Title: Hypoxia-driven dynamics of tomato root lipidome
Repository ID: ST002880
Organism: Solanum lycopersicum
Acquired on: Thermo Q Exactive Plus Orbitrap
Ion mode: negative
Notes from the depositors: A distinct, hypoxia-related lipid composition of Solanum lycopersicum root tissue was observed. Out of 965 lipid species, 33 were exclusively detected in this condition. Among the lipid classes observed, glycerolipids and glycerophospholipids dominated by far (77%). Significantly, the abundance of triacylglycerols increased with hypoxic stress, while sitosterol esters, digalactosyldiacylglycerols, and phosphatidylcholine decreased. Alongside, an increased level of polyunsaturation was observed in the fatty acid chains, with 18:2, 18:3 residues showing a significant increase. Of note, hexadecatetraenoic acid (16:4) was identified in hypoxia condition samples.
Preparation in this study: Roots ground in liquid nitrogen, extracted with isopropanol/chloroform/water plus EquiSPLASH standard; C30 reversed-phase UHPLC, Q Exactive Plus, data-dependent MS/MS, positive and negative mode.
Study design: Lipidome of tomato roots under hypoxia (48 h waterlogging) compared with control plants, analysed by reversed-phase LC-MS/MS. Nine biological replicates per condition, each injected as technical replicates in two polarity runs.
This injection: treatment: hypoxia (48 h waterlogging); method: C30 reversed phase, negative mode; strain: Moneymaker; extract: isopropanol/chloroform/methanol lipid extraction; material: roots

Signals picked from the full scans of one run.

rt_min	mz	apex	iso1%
38.50	213.9103	2.5e5	-
38.50	164.8945	1.8e5	-
38.50	115.9149	1.8e5	-
38.50	116.9678	1.5e5	-
38.50	202.8567	1.5e5	-
38.50	243.9058	1.1e5	-
38.50	159.0397	8.6e4	-
38.50	161.8846	7.4e4	-
38.50	214.9088	7.3e4	-
38.50	144.9587	6.9e4	-
38.50	351.9073	6.7e4	-
38.50	284.8672	5.9e4	-
38.50	100.9287	5.8e4	-
38.50	248.8258	5.4e4	-
38.50	199.8638	5.2e4	-
38.53	330.8570	5.1e5	12
38.53	162.8924	4.5e5	-
38.53	335.8561	4.2e5	-
38.53	188.8870	4.0e5	-
38.53	159.8929	2.8e5	-
38.53	192.8897	2.5e5	-
38.53	235.0848	2.4e5	-
38.53	186.8873	2.3e5	-
38.53	246.8236	1.7e5	-
38.53	197.8559	1.7e5	-
38.53	158.8921	1.5e5	-
38.53	128.9273	1.5e5	-
38.53	335.9123	1.5e5	-
38.53	115.9158	1.4e5	-
38.53	244.8229	1.2e5	-
38.53	243.8240	1.1e5	-
38.53	116.9691	1.1e5	-
38.53	237.0802	1.1e5	-
38.53	240.8249	1.0e5	-
38.53	144.8967	8.3e4	-
38.53	245.8240	7.6e4	-
38.53	245.8487	7.5e4	-
38.53	299.7764	7.2e4	-
38.53	140.8988	7.0e4	-
38.53	300.7843	6.9e4	-
38.53	242.8232	5.8e4	-
38.53	132.8730	5.7e4	-
38.56	130.9277	4.8e5	-
38.56	256.9063	4.5e5	-
38.56	160.8917	3.0e5	-
38.56	189.8882	2.5e5	-
38.56	144.0655	2.4e5	-
38.56	161.8930	1.6e5	-
38.56	116.9306	1.5e5	-
38.56	115.9249	9.0e4	-
38.56	358.8262	7.2e4	-
38.56	159.8838	6.5e4	-
38.56	116.9328	6.4e4	-
38.56	304.8658	5.2e4	-
38.58	184.8890	3.6e5	-
38.58	134.9206	3.1e5	-
38.58	236.0826	2.4e5	-
38.58	228.8535	2.3e5	-
38.58	106.9171	1.4e5	-
38.58	362.8756	1.3e5	33
38.58	146.8974	1.1e5	-
38.58	307.8809	9.1e4	-
38.58	214.8589	7.6e4	-
38.58	222.0304	7.3e4	-
38.58	194.8825	6.8e4	-
38.58	143.8978	5.8e4	-
38.58	158.8850	5.8e4	-
38.58	194.8776	5.7e4	-
38.58	102.9364	5.5e4	-
38.58	132.9710	5.3e4	-
38.61	217.8534	2.1e5	-
38.61	144.9783	1.1e5	-
38.61	112.9978	9.3e4	-
38.61	103.9299	7.6e4	-
38.61	201.8488	6.7e4	-
38.61	260.9051	6.5e4	-
38.61	193.0274	6.4e4	-
38.61	306.9066	6.2e4	-
38.61	196.8847	5.3e4	-
38.63	144.9272	8.2e4	-
38.63	307.9044	7.8e4	-
38.66	390.8706	5.6e4	-
38.69	147.9201	5.4e5	-
38.69	148.9379	2.2e5	-
38.69	115.9149	1.5e5	-
38.69	132.9721	6.1e4	-
38.71	115.9595	1.8e5	13
38.71	193.9308	1.5e5	-
38.74	146.9379	8.4e4	-
38.74	132.9274	6.3e4	-
38.77	128.9273	1.5e5	-
38.77	115.9227	1.4e5	-
38.79	148.9379	1.9e5	-
38.79	199.8825	7.3e4	-
38.79	104.9275	6.0e4	-
38.82	144.9283	1.1e5	-
38.82	116.9687	9.4e4	-
38.87	115.8793	1.5e5	-
38.90	115.9605	1.4e5	-
38.93	115.9153	1.4e5	-
38.93	144.9174	8.7e4	-
39.01	144.8662	9.8e4	-
39.08	130.9278	4.0e5	-
39.08	178.9481	6.4e4	-
39.11	175.9586	7.6e4	-
39.11	112.9978	6.9e4	-
39.11	305.8967	5.7e4	-
39.16	193.9308	1.3e5	-
39.22	115.9595	1.5e5	-
39.22	113.0231	1.4e5	-
39.22	144.9785	9.4e4	-
39.22	116.9678	7.8e4	-
39.27	100.9245	4.5e5	-
39.37	158.8921	8.1e4	-
39.43	115.9152	1.3e5	-
39.46	114.9327	5.7e5	-
39.46	101.9400	1.7e5	-
39.46	144.9166	9.4e4	-
39.46	189.9308	7.2e4	-
39.48	193.9307	1.2e5	-
39.56	100.9245	3.8e5	-
39.56	193.9307	1.4e5	-
39.59	130.9277	3.3e5	-
39.66	115.9151	1.3e5	-
39.68	158.9675	5.3e4	-
39.70	100.9245	3.7e5	-
39.75	148.9379	1.5e5	-
39.75	116.9238	8.7e4	-
39.77	144.9176	8.7e4	-
39.82	193.9307	1.3e5	-
39.82	127.0389	1.0e5	-
39.87	147.9201	3.8e5	-
39.87	144.9279	7.7e4	-
39.90	158.8920	6.5e4	-
39.92	100.9245	4.3e5	-
39.92	112.9978	5.5e4	-
39.99	115.8793	1.3e5	-
39.99	193.9307	1.3e5	-
39.99	144.8664	8.5e4	-
40.11	114.9328	4.8e5	-
40.15	115.9599	1.2e5	-
40.15	144.9793	8.7e4	-
40.15	116.9686	6.6e4	-
40.15	111.0075	6.4e4	-
40.21	117.9178	5.6e5	-
40.21	115.8785	1.2e5	-
40.27	117.9237	1.7e5	-
40.27	115.9152	1.0e5	-
40.29	130.9277	3.0e5	-
40.34	100.9245	4.0e5	-
40.34	144.8672	6.8e4	-
40.36	148.9379	1.7e5	-
40.40	193.9307	1.1e5	-
40.48	117.9178	5.6e5	-
40.48	115.8790	1.3e5	-
40.48	115.9150	1.2e5	-
40.52	158.8921	6.8e4	-
40.54	156.9800	3.4e5	6
40.54	148.9379	1.5e5	-
40.57	115.9151	1.2e5	-
40.67	144.8669	7.7e4	-
40.68	115.8793	1.2e5	-
40.68	193.9307	1.1e5	-
40.78	100.9245	3.8e5	-
40.78	115.9598	1.2e5	-
40.78	158.8920	6.4e4	-
40.83	112.9978	5.6e4	-
40.85	144.9166	9.2e4	-
40.94	115.8787	1.2e5	-
